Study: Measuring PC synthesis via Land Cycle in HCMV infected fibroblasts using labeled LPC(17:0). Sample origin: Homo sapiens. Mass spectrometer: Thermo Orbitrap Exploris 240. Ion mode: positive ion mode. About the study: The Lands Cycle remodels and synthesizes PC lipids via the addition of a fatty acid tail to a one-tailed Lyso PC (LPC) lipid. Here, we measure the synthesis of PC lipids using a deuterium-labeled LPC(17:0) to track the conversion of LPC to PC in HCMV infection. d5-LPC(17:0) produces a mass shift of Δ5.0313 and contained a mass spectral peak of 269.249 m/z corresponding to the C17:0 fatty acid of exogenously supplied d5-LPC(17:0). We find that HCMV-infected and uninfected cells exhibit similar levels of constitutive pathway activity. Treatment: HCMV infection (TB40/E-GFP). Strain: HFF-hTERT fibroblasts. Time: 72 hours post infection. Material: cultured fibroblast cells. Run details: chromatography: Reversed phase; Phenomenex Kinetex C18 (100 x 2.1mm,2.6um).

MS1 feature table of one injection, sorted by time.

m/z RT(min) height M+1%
970.8794 12.13 1.2e7 70
862.7858 12.13 8.9e6 62
942.8480 12.13 6.2e6 64
838.7855 12.13 2.7e6 59
1783.5681 12.13 2.4e6 152
957.8671 12.13 1.8e6 -
929.8370 12.13 1.6e6 -
947.8827 12.13 1.3e6 -
972.8895 12.16 2.9e6 -
956.8634 12.16 2.4e6 -
928.8272 12.16 2.3e6 -
824.7700 12.17 3.6e7 56
908.8634 12.17 1.0e7 63
829.7255 12.17 2.6e6 58
894.8479 12.17 2.1e6 61
866.8176 12.17 1.1e6 66
973.8972 12.22 1.3e6 35
1010.9106 12.24 1.6e6 74
888.8014 12.25 5.9e6 67
850.7858 12.27 1.7e8 58
934.8795 12.27 4.7e7 65
920.8639 12.27 1.1e7 63
855.7409 12.27 1.1e7 59
926.8170 12.27 6.9e6 64
892.8327 12.27 5.1e6 60
906.8480 12.27 2.2e6 71
1683.5374 12.27 2.1e6 124
1480.3258 12.27 1.4e6 133
642.6183 12.28 4.5e6 40
647.5737 12.28 4.5e6 46
1267.2031 12.28 3.0e6 88
726.7124 12.28 2.9e6 55
1272.1585 12.28 1.2e6 110
881.7562 12.34 1.4e7 62
577.5190 12.34 2.1e6 -
694.6497 12.34 1.9e6 48
897.7304 12.34 1.3e6 43
949.7449 12.34 1.3e6 65
876.8014 12.35 3.0e8 61
960.8951 12.35 5.8e7 70
946.8793 12.35 1.3e7 64
918.8481 12.35 6.4e6 67
1735.5684 12.35 3.6e6 129
932.8637 12.35 2.5e6 71
1319.2340 12.36 6.1e6 98
1740.5214 12.36 1.8e6 93
1532.3570 12.36 1.6e6 112
1527.4015 12.36 1.1e6 130
369.3516 12.37 2.6e7 29
668.6340 12.37 2.6e7 50
673.5893 12.37 5.0e6 51
752.7279 12.38 4.8e6 61
838.7858 12.38 2.8e6 69
603.5346 12.43 2.2e6 44
931.8529 12.43 1.4e6 -
902.8169 12.44 3.5e8 63
986.9105 12.45 7.7e7 70
972.8951 12.45 1.8e7 73
907.7718 12.45 1.8e7 71
944.8636 12.45 9.2e6 64
1787.5994 12.45 4.0e6 141
958.8790 12.45 3.6e6 76
1792.5531 12.45 2.0e6 111
923.7451 12.45 1.9e6 51
975.7591 12.45 1.7e6 57
864.8015 12.49 9.6e6 65
968.7700 12.50 5.2e6 65
948.8951 12.50 3.5e6 66
694.6496 12.50 3.3e6 53
1317.1147 12.50 2.9e6 97
930.8409 12.50 2.5e6 -
778.7429 12.50 1.2e6 62
1052.8641 12.53 2.0e6 71
928.8326 12.54 8.6e6 66
1012.9264 12.54 3.2e6 74
975.9135 12.54 2.2e6 35
973.7255 12.54 1.1e6 66
890.8172 12.55 7.6e6 62
933.7881 12.55 1.4e6 72
895.7730 12.56 1.2e6 89
852.8016 12.60 2.4e7 58
936.8951 12.60 1.1e7 65
857.7568 12.60 3.5e6 59
922.8793 12.60 2.2e6 71
894.8488 12.60 1.1e6 68
878.8171 12.66 1.2e8 61
962.9107 12.66 4.9e7 68
883.7721 12.66 1.2e7 60
948.8953 12.66 1.1e7 69
920.8639 12.66 5.5e6 64
1319.1274 12.66 2.6e6 73
934.8792 12.66 2.4e6 67
1739.5998 12.66 2.2e6 130
916.8330 12.66 1.7e6 72
899.7462 12.66 1.2e6 54
1744.5530 12.66 1.0e6 126
954.8484 12.73 1.8e6 73
904.8327 12.77 9.6e7 63
909.7877 12.77 9.3e6 65
974.9108 12.77 6.6e6 68
675.6051 12.77 2.1e6 47
960.8949 12.77 1.5e6 69
988.9264 12.78 3.0e7 70
369.3516 12.78 4.8e6 29
946.8794 12.78 3.4e6 72
670.6496 12.78 2.1e6 50
754.7437 12.78 1.5e6 59
866.8170 12.79 2.6e6 57
696.6655 12.83 3.3e6 50
780.7595 12.83 2.0e6 58
701.6208 12.83 1.7e6 54
930.8484 12.84 1.4e7 67
1014.9421 12.84 5.5e6 71
935.8036 12.84 1.9e6 67
1000.9267 12.84 1.2e6 66
892.8330 12.88 3.8e6 64
977.9296 12.88 1.4e6 33
956.8641 13.00 4.8e6 70
880.8330 13.02 1.6e7 62
885.7882 13.02 2.3e6 60
964.9266 13.03 1.1e7 69
1345.1461 13.03 4.9e6 90
950.9110 13.03 2.7e6 64
1040.9579 13.03 2.6e6 73
284.2948 13.03 1.9e6 -
1429.2402 13.03 1.8e6 99
922.8796 13.03 1.2e6 64
906.8484 13.09 2.2e7 63
990.9421 13.09 1.2e7 67
911.8037 13.09 3.4e6 62
976.9266 13.09 2.4e6 71
948.8953 13.09 1.3e6 70
932.8642 13.18 8.3e6 64
1016.9579 13.18 4.3e6 75
937.8197 13.18 1.6e6 62
1042.9738 13.27 2.5e6 78
958.8798 13.28 4.9e6 68
1373.1777 13.29 3.7e6 88
724.6970 13.29 1.3e6 52
808.7909 13.29 1.1e6 61
908.8642 13.40 5.8e6 63
992.9579 13.40 2.9e6 71
984.8952 13.40 1.5e6 64
913.8196 13.40 1.0e6 64
1375.1897 13.44 2.8e6 74
934.8799 13.47 2.5e6 69
1018.9737 13.47 1.4e6 74
960.8954 13.58 4.2e6 67
1044.9893 13.58 1.9e6 76
1401.2087 13.61 2.0e6 93
986.9110 13.66 1.6e6 74
1403.2211 13.67 1.7e6 -
1404.2261 13.70 1.3e6 -
752.7282 13.73 3.2e6 57
836.8220 13.73 2.3e6 65
757.6835 13.73 1.6e6 58
369.3517 13.73 1.5e6 30
962.9109 13.86 1.7e6 63
988.9265 13.93 2.2e6 72
1429.2400 13.93 1.2e6 92
1073.0207 13.93 1.2e6 77
1431.2520 14.01 1.1e6 77
785.7147 14.16 2.0e6 64
369.3516 14.16 1.9e6 31
780.7594 14.17 4.7e6 58
864.8532 14.17 3.5e6 65
866.8690 14.53 1.7e6 72
782.7751 14.53 1.6e6 61
369.3516 14.53 1.5e6 28
808.7907 14.55 1.1e6 77
394.2225 17.86 1.2e6 -
492.4047 18.13 2.1e6 35
399.1779 18.28 2.2e6 24
256.2634 27.03 6.9e6 18
284.2947 27.27 6.0e6 20
413.2662 27.48 3.1e6 -
391.2844 27.49 8.6e6 26
492.4046 27.49 5.5e6 33
478.3890 27.49 1.2e6 30
338.3418 27.59 3.3e6 -
